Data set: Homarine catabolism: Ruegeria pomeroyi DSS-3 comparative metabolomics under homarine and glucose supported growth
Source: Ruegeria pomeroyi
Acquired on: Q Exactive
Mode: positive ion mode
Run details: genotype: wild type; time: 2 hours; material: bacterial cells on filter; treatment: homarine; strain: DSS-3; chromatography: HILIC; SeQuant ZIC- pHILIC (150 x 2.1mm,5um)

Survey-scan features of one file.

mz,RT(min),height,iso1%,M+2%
102.1282,24.80,2.8e4,-,-
123.0999,24.80,2.5e4,-,-
274.8940,24.80,2.1e4,-,-
115.0699,24.80,1.8e4,-,-
315.9706,24.80,1.7e4,-,-
130.9330,24.81,8.0e4,-,-
142.0518,24.81,4.3e4,-,-
97.0653,24.81,2.7e4,-,-
155.0815,24.83,3.1e4,-,-
256.1659,24.83,2.5e4,-,-
154.0444,24.83,2.1e4,-,-
241.1547,24.84,4.2e4,-,-
225.2073,24.84,2.7e4,-,-
163.0328,24.84,2.3e4,-,-
92.0712,24.84,1.9e4,-,-
279.1590,24.86,2.8e4,-,-
392.2876,24.86,2.3e4,-,-
308.8858,24.86,2.0e4,-,-
89.0796,24.86,1.8e4,-,-
157.0860,24.87,3.1e4,-,-
127.0750,24.87,3.0e4,-,-
277.9238,24.87,2.8e4,-,-
101.0602,24.87,2.3e4,-,-
104.0903,24.89,1.0e5,-,-
179.0607,24.89,8.7e4,-,-
125.0381,24.89,8.3e4,-,-
77.0394,24.89,4.5e4,-,-
185.0234,24.89,3.7e4,-,-
61.0513,24.89,3.1e4,-,-
274.9941,24.89,3.1e4,-,-
143.1068,24.89,2.6e4,-,-
123.9647,24.89,2.6e4,-,-
300.9654,24.89,2.3e4,-,-
256.9838,24.89,2.1e4,-,-
218.8955,24.90,6.8e4,-,-
272.1425,24.90,6.7e4,-,-
170.9254,24.90,5.4e4,-,-
115.0950,24.90,3.0e4,-,-
115.0757,24.90,2.8e4,-,-
273.1267,24.90,2.7e4,-,-
